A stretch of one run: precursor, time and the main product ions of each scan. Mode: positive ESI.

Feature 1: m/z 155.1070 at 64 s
-----
[88.988,13]
[93.070,33]
[101.031,47]
[109.097,32]
[110.010,22]
[110.067,28]
[113.063,40]
[113.965,34]
[114.963,24]
[116.003,42]
[127.037,35]
[137.022,43]
[137.094,24]
[137.113,42]
[141.049,36]
[155.109,100]
-----

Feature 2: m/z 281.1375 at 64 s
-----
[143.108,31]
[149.025,100]
[150.025,33]
[151.110,25]
[155.110,27]
[168.045,28]
[169.042,25]
[190.080,27]
[192.036,28]
[192.999,26]
[193.928,32]
[205.038,31]
[205.117,28]
[221.117,30]
[223.093,30]
[225.121,29]
[241.015,29]
[259.065,27]
[263.206,28]
[265.151,28]
[279.161,26]
[281.139,89]
-----

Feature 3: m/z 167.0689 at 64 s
-----
[84.961,67]
[109.068,58]
[120.083,66]
[120.135,13]
[122.972,36]
[124.973,67]
[125.991,46]
[126.994,69]
[130.970,42]
[134.011,39]
[139.110,26]
[145.000,58]
[145.070,78]
[149.023,69]
[149.970,44]
[150.090,43]
[151.073,38]
[155.987,51]
[156.069,59]
[167.069,100]
-----

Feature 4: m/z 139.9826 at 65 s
-----
[80.950,23]
[97.966,15]
[98.958,19]
[99.047,22]
[116.970,24]
[121.972,16]
[123.924,5]
[125.095,22]
[139.983,100]
-----

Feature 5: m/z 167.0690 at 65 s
-----
[84.962,87]
[107.085,49]
[108.082,63]
[113.968,33]
[116.966,61]
[121.090,53]
[121.966,54]
[125.987,55]
[126.008,35]
[126.990,51]
[139.988,45]
[143.013,47]
[144.002,100]
[144.959,43]
[145.000,47]
[147.967,42]
[148.982,52]
[149.093,47]
[149.971,57]
[151.049,46]
[155.055,62]
[167.072,91]
-----

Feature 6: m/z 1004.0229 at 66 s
-----
[211.068,20]
[267.156,17]
[277.099,17]
[294.096,25]
[369.115,18]
[441.170,17]
[455.821,20]
[456.878,20]
[506.926,25]
[546.773,20]
[634.960,18]
[738.928,23]
[787.171,22]
[787.539,25]
[787.611,19]
[819.313,17]
[852.934,20]
[903.088,23]
[943.985,100]
[944.055,21]
[945.005,39]
[945.935,21]
-----

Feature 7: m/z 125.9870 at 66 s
-----
[84.958,42]
[99.079,100]
[106.967,56]
[109.099,49]
[110.974,80]
-----

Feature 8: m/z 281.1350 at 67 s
-----
[80.950,28]
[94.074,22]
[142.120,25]
[148.984,18]
[149.023,100]
[150.025,39]
[175.146,26]
[181.162,23]
[191.019,27]
[205.092,35]
[221.049,18]
[221.077,19]
[223.094,44]
[223.206,22]
[245.227,42]
[247.236,19]
[257.021,24]
[263.122,20]
[265.144,22]
[279.157,24]
[279.191,20]
[281.137,85]
-----

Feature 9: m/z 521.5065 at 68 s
-----
[169.011,52]
[239.087,41]
[239.865,39]
[252.080,23]
[263.103,41]
[281.131,38]
[282.903,21]
[295.161,54]
[301.161,51]
[307.152,37]
[307.257,32]
[323.102,50]
[329.181,32]
[333.091,44]
[337.098,10]
[375.078,43]
[410.075,42]
[433.939,34]
[445.868,42]
[498.489,100]
[498.542,25]
-----

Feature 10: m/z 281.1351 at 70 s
-----
[127.039,32]
[149.024,100]
[149.101,25]
[150.020,36]
[156.072,36]
[169.003,24]
[179.031,39]
[189.166,36]
[200.123,37]
[205.086,27]
[206.058,34]
[210.055,31]
[217.045,24]
[237.025,30]
[240.081,31]
[241.046,28]
[251.065,25]
[260.148,39]
[265.138,37]
[265.184,28]
[265.252,25]
[281.133,72]
-----

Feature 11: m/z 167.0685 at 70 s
-----
[84.960,28]
[93.072,73]
[104.982,25]
[105.035,34]
[105.978,21]
[121.090,34]
[125.987,100]
[126.015,30]
[126.055,19]
[128.018,20]
[130.968,41]
[139.981,36]
[141.056,24]
[142.942,20]
[143.999,25]
[144.963,40]
[149.975,26]
[151.115,33]
[151.994,36]
[161.010,33]
[162.006,27]
[167.070,51]
-----

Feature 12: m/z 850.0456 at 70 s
-----
[183.101,47]
[223.135,39]
[240.084,27]
[246.924,39]
[266.042,71]
[305.931,30]
[359.022,53]
[460.992,39]
[516.984,28]
[563.348,34]
[594.446,34]
[595.799,27]
[655.986,51]
[658.973,44]
[690.815,30]
[696.727,41]
[700.011,28]
[718.616,44]
[778.183,28]
[788.292,26]
[807.995,100]
[850.040,65]
-----

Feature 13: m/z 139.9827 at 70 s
-----
[79.941,14]
[81.037,19]
[82.026,15]
[97.061,15]
[98.995,18]
[108.950,11]
[113.961,6]
[116.950,13]
[116.966,31]
[120.982,10]
[121.059,6]
[121.971,21]
[122.032,12]
[122.063,10]
[123.082,9]
[123.955,17]
[126.046,13]
[126.962,12]
[138.043,14]
[139.983,100]
-----

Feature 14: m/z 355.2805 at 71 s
-----
[151.117,14]
[152.126,17]
[155.036,14]
[184.104,17]
[192.089,18]
[195.098,17]
[199.098,25]
[200.072,22]
[209.025,19]
[211.039,16]
[211.059,15]
[215.037,26]
[223.090,16]
[232.909,16]
[246.050,22]
[265.077,21]
[285.175,18]
[305.121,22]
[312.015,14]
[327.002,18]
[332.304,24]
[355.284,100]
-----

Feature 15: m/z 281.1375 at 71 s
-----
[95.052,61]
[111.120,61]
[127.041,64]
[142.092,50]
[149.022,100]
[150.029,57]
[151.032,50]
[159.114,43]
[175.147,45]
[212.938,57]
[216.986,59]
[222.177,43]
[223.099,50]
[223.215,55]
[225.129,51]
[249.075,67]
[265.022,48]
[265.144,54]
[265.219,43]
[270.186,45]
[274.919,76]
[281.139,50]
-----

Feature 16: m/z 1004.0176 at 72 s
-----
[244.898,12]
[257.101,16]
[295.168,13]
[378.927,11]
[523.428,24]
[541.515,28]
[570.098,23]
[577.163,17]
[662.044,17]
[696.943,11]
[714.067,18]
[790.013,11]
[821.449,14]
[837.325,16]
[857.766,12]
[890.753,23]
[896.142,13]
[921.975,11]
[943.994,100]
[944.720,12]
[945.003,23]
[945.978,13]
-----

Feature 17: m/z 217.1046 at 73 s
-----
[87.043,39]
[101.059,40]
[130.127,44]
[141.093,40]
[144.078,29]
[157.088,30]
[158.083,44]
[173.077,39]
[173.135,53]
[174.976,45]
[175.081,38]
[181.100,46]
[182.145,32]
[183.099,30]
[183.131,40]
[192.958,29]
[198.123,33]
[198.148,40]
[199.949,49]
[212.932,36]
[215.093,40]
[217.104,100]
-----

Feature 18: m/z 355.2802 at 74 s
-----
[107.020,4]
[157.055,41]
[183.067,43]
[183.099,31]
[204.970,15]
[208.043,38]
[237.972,27]
[269.060,40]
[286.079,39]
[293.085,37]
[293.170,39]
[295.192,17]
[297.139,35]
[297.214,28]
[309.051,16]
[311.299,34]
[313.305,22]
[319.095,11]
[328.910,19]
[344.054,24]
[355.285,100]
-----

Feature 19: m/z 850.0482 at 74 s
-----
[175.982,29]
[255.119,33]
[277.960,27]
[281.111,32]
[288.934,27]
[309.782,26]
[359.942,27]
[388.989,25]
[440.002,23]
[450.873,25]
[480.431,35]
[543.946,26]
[575.202,28]
[583.965,28]
[629.572,29]
[655.136,33]
[676.018,32]
[746.818,24]
[807.998,100]
[808.062,33]
[809.007,29]
[850.048,26]
-----

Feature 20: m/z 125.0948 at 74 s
-----
[84.961,100]
[102.973,24]
[106.062,40]
[107.084,37]
[115.025,43]
-----

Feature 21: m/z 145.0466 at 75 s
-----
[83.047,18]
[84.961,100]
[85.032,49]
[99.079,42]
[100.108,26]
[103.047,27]
[105.071,34]
[116.029,49]
[125.984,30]
[127.077,46]
[145.044,54]
-----

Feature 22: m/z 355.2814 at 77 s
-----
[183.100,30]
[183.166,6]
[184.103,21]
[203.189,22]
[205.029,10]
[223.070,15]
[233.823,18]
[237.111,15]
[248.181,28]
[285.165,16]
[293.143,12]
[295.117,29]
[296.070,17]
[306.860,22]
[313.315,21]
[329.062,8]
[331.077,15]
[337.109,13]
[353.211,4]
[355.283,100]
-----

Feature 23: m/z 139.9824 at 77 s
-----
[82.028,29]
[95.975,15]
[97.961,27]
[98.955,24]
[113.970,24]
[116.964,25]
[121.973,27]
[126.965,21]
[136.996,16]
[138.045,22]
[139.982,100]
-----

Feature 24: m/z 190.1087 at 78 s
-----
[84.962,34]
[87.039,28]
[97.991,22]
[105.963,18]
[109.066,24]
[115.973,20]
[116.965,18]
[119.046,41]
[119.974,32]
[121.105,23]
[121.973,20]
[126.972,23]
[130.102,20]
[139.981,20]
[142.968,25]
[144.957,21]
[146.108,27]
[148.090,20]
[148.968,33]
[166.983,21]
[167.980,100]
[190.111,56]
-----

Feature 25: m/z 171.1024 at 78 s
-----
[98.978,49]
[99.047,91]
[101.021,58]
[107.088,65]
[110.027,58]
[111.042,83]
[111.964,53]
[123.119,57]
[128.025,100]
[134.942,68]
[143.996,40]
[146.999,81]
[152.956,86]
[153.059,94]
[153.130,68]
[155.108,80]
[169.000,42]
[171.105,75]
-----

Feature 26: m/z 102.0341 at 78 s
-----
[79.019,100]
[88.025,63]
[95.029,5]
[100.035,33]
-----

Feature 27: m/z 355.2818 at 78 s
-----
[129.055,34]
[181.081,26]
[183.056,35]
[199.067,39]
[217.989,37]
[225.111,40]
[227.081,31]
[251.077,39]
[252.137,27]
[258.876,34]
[270.935,29]
[271.135,34]
[294.168,42]
[295.182,37]
[308.921,28]
[312.861,34]
[328.114,29]
[332.214,29]
[334.122,27]
[353.144,24]
[353.185,28]
[355.284,100]
-----

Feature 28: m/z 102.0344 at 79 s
-----
[79.019,84]
[82.021,43]
[84.960,34]
[88.023,100]
[90.028,36]
[91.025,19]
-----

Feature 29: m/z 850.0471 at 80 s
-----
[181.084,25]
[184.095,23]
[267.155,28]
[299.088,37]
[320.901,26]
[345.194,26]
[393.917,34]
[431.928,36]
[460.983,39]
[509.974,30]
[520.955,24]
[563.935,29]
[571.707,32]
[638.095,36]
[676.976,35]
[682.755,27]
[747.610,28]
[758.778,25]
[808.003,100]
[808.040,34]
[809.008,68]
[850.058,49]
-----

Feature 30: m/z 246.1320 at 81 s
-----
[135.083,63]
[153.091,34]
[167.065,46]
[173.071,66]
[176.927,47]
[181.054,72]
[186.109,40]
[187.096,46]
[188.063,39]
[198.195,43]
[204.014,39]
[204.929,55]
[211.129,100]
[221.934,36]
[227.057,44]
[228.067,47]
[229.159,50]
[243.779,18]
-----

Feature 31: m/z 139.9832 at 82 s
-----
[95.087,17]
[113.097,12]
[115.968,12]
[116.971,13]
[120.976,9]
[121.972,21]
[122.996,16]
[125.099,8]
[139.982,100]
-----

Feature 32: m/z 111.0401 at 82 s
-----
[87.001,83]
[87.043,20]
[88.023,94]
[97.031,78]
[98.978,69]
[99.011,100]
[105.014,83]
-----

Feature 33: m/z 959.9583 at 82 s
-----
[263.958,42]
[365.739,59]
[365.998,73]
[392.907,58]
[433.984,49]
[464.910,49]
[481.163,53]
[546.755,57]
[549.403,61]
[589.097,43]
[602.948,59]
[605.196,41]
[623.684,43]
[652.858,48]
[672.138,100]
[734.417,70]
[755.071,63]
[769.914,63]
[805.588,45]
[885.561,55]
[904.881,43]
[957.987,43]
-----

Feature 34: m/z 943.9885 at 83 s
-----
[217.074,15]
[267.100,21]
[275.117,15]
[277.830,3]
[295.195,11]
[512.987,15]
[537.013,26]
[552.978,18]
[572.996,8]
[612.879,25]
[626.418,17]
[649.647,11]
[652.467,10]
[680.711,8]
[687.116,23]
[710.697,19]
[723.019,15]
[789.375,17]
[796.922,7]
[831.788,10]
[908.940,20]
[943.987,100]
-----

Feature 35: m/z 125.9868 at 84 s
-----
[83.054,100]
[84.959,53]
[107.051,57]
[107.082,73]
-----

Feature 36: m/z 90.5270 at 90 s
-----
[79.019,91]
[86.028,46]
[87.004,42]
[88.025,100]
-----

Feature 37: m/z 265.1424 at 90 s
-----
[81.064,21]
[83.088,22]
[109.101,22]
[125.128,22]
[135.085,30]
[140.139,19]
[149.025,22]
[168.974,31]
[181.014,21]
[181.055,28]
[182.964,22]
[188.076,20]
[189.010,30]
[203.021,26]
[203.140,29]
[205.080,26]
[217.083,29]
[223.037,43]
[230.011,26]
[249.147,39]
[255.132,25]
[265.141,100]
-----

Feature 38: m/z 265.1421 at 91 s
-----
[81.071,12]
[83.085,19]
[95.084,13]
[97.104,19]
[98.987,13]
[109.106,26]
[121.103,16]
[145.046,16]
[165.090,14]
[179.022,17]
[183.099,16]
[192.075,25]
[205.097,13]
[207.104,13]
[209.114,14]
[223.090,15]
[225.024,13]
[236.169,15]
[247.133,15]
[249.143,24]
[255.144,16]
[265.142,100]
-----

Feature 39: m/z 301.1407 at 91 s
-----
[98.103,13]
[102.091,17]
[107.072,19]
[124.121,18]
[137.127,14]
[181.103,24]
[184.136,16]
[185.154,15]
[187.112,14]
[196.035,14]
[205.117,15]
[214.094,17]
[215.037,14]
[239.083,13]
[240.244,16]
[241.012,19]
[241.110,13]
[248.253,16]
[278.105,13]
[283.174,15]
[285.280,15]
[301.145,100]
-----

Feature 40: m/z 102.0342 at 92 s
-----
[79.018,91]
[84.960,33]
[88.023,100]
[88.126,19]
[97.030,91]
-----

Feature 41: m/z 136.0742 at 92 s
-----
[94.043,52]
[94.067,64]
[104.126,36]
[106.039,50]
[115.048,60]
[125.044,48]
[136.074,100]
-----

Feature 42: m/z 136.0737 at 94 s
-----
[113.965,21]
[115.971,25]
[117.072,22]
[122.036,12]
[136.075,100]
-----

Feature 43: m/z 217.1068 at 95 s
-----
[107.084,50]
[109.026,51]
[111.112,44]
[113.965,36]
[121.065,54]
[127.072,44]
[130.983,51]
[144.082,35]
[153.022,40]
[158.081,41]
[170.095,63]
[176.933,100]
[181.121,46]
[182.126,35]
[183.104,50]
[192.949,63]
[192.980,25]
[193.098,55]
[193.945,51]
[195.950,46]
[199.151,50]
[211.206,67]
-----

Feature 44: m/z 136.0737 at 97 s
-----
[127.088,31]
[136.074,100]
-----

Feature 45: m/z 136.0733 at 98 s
-----
[95.084,34]
[126.039,40]
[136.076,100]
-----

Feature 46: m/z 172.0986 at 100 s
-----
[84.961,26]
[87.049,29]
[94.072,20]
[97.065,20]
[114.094,50]
[115.892,9]
[119.088,19]
[131.930,21]
[132.005,22]
[150.016,28]
[153.090,42]
[153.126,27]
[155.107,100]
[169.067,23]
[172.098,38]
-----

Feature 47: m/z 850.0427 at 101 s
-----
[144.111,27]
[223.096,28]
[227.927,32]
[359.244,25]
[368.104,26]
[370.970,30]
[419.138,29]
[534.924,36]
[545.032,25]
[583.994,34]
[587.940,29]
[598.952,31]
[619.007,36]
[620.412,25]
[716.677,33]
[742.461,33]
[749.765,32]
[766.129,32]
[808.002,100]
[808.996,41]
[811.360,28]
[850.042,54]
-----

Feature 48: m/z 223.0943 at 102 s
-----
[136.125,28]
[138.069,28]
[139.960,19]
[141.959,51]
[144.995,21]
[147.023,27]
[159.970,49]
[163.086,22]
[167.104,26]
[169.104,31]
[181.159,30]
[181.917,40]
[182.980,23]
[183.015,28]
[193.049,27]
[193.079,20]
[205.081,23]
[205.123,19]
[207.101,20]
[207.135,28]
[211.080,26]
[223.098,100]
-----

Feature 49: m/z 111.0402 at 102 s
-----
[77.012,43]
[78.001,100]
[87.006,63]
[90.004,50]
[95.046,41]
[97.031,50]
[98.883,6]
-----

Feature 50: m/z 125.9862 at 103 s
-----
[81.034,52]
[84.962,75]
[97.031,100]
[97.102,77]
[108.057,26]
[109.066,77]
-----

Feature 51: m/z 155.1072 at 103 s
-----
[95.049,45]
[95.067,42]
[109.035,57]
[109.103,34]
[113.063,64]
[113.968,41]
[119.094,38]
[122.023,28]
[128.072,44]
[133.051,25]
[137.095,44]
[137.145,14]
[142.973,29]
[155.110,100]
-----

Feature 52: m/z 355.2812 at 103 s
-----
[140.073,22]
[145.000,18]
[161.013,25]
[162.059,18]
[167.037,21]
[172.097,27]
[183.099,16]
[200.998,17]
[203.005,15]
[208.046,17]
[223.135,24]
[227.006,22]
[239.084,17]
[253.050,16]
[295.168,18]
[303.183,16]
[313.136,21]
[315.977,19]
[319.141,21]
[329.866,24]
[339.072,16]
[355.281,100]
-----

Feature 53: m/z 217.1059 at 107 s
-----
[83.049,17]
[89.062,19]
[115.982,18]
[129.059,16]
[130.123,18]
[137.099,27]
[139.078,24]
[156.062,16]
[157.083,19]
[158.090,27]
[173.090,22]
[177.933,15]
[183.099,37]
[193.953,18]
[194.949,21]
[199.129,16]
[199.951,15]
[200.002,19]
[200.157,18]
[201.145,21]
[201.185,16]
[217.107,100]
-----

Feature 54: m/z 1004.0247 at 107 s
-----
[223.087,28]
[241.095,53]
[255.119,26]
[267.169,43]
[458.997,30]
[463.009,31]
[533.013,24]
[642.467,26]
[646.833,24]
[660.929,27]
[678.565,28]
[730.544,35]
[756.853,31]
[774.156,27]
[825.013,27]
[872.970,27]
[874.557,37]
[905.072,28]
[943.997,100]
[945.008,52]
[946.017,24]
[947.042,26]
-----

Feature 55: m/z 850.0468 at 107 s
-----
[228.921,49]
[316.953,40]
[344.913,43]
[359.956,49]
[387.324,55]
[437.167,35]
[451.265,34]
[470.103,42]
[475.229,38]
[476.955,37]
[479.016,41]
[501.948,38]
[504.968,37]
[544.136,49]
[576.929,35]
[608.384,35]
[713.068,54]
[807.446,53]
[808.003,78]
[808.993,66]
[839.897,43]
[850.058,100]
-----

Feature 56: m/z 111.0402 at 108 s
-----
[78.002,87]
[79.019,72]
[87.006,97]
[88.022,81]
[90.010,99]
[91.029,83]
[93.074,81]
[97.033,100]
[99.013,88]
[102.031,76]
-----

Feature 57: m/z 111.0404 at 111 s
-----
[78.000,100]
[87.007,94]
[87.988,44]
[88.001,37]
[88.020,83]
[90.010,84]
[99.015,77]
-----

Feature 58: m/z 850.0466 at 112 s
-----
[130.984,28]
[195.101,29]
[229.087,33]
[245.938,37]
[299.934,42]
[385.862,37]
[424.429,34]
[439.993,28]
[561.128,29]
[563.967,29]
[623.958,47]
[653.092,29]
[672.932,30]
[688.737,43]
[723.163,33]
[750.516,35]
[757.974,30]
[794.993,31]
[807.996,63]
[809.002,100]
[848.289,31]
[850.046,67]
-----

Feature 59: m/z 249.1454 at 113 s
-----
[111.967,5]
[115.076,12]
[118.944,18]
[137.966,12]
[147.986,17]
[149.096,21]
[158.077,15]
[161.131,18]
[165.092,5]
[173.098,17]
[188.974,13]
[196.941,11]
[201.069,15]
[202.077,9]
[205.066,6]
[207.069,34]
[207.920,17]
[208.942,4]
[218.045,23]
[227.147,12]
[236.081,22]
[249.143,100]
-----

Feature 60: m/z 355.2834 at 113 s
-----
[111.116,21]
[183.097,19]
[193.090,29]
[202.034,24]
[203.058,21]
[229.089,39]
[232.172,26]
[249.015,19]
[260.113,36]
[266.909,17]
[275.087,30]
[276.090,27]
[293.173,22]
[295.219,22]
[296.142,21]
[308.090,17]
[312.974,19]
[327.052,21]
[329.130,22]
[341.231,23]
[353.218,22]
[355.279,100]
-----

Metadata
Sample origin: Homo sapiens
Mass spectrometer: maXis
Study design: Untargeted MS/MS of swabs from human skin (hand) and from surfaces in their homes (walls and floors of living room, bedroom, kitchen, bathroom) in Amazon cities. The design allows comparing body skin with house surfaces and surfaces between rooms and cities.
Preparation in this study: Swab samples extracted and analysed by LC-MS/MS on a maXis QTOF instrument; samples run in 96-well plates.
Material: skin of right hand
Project: Amazon skin and environmental samples
Accession: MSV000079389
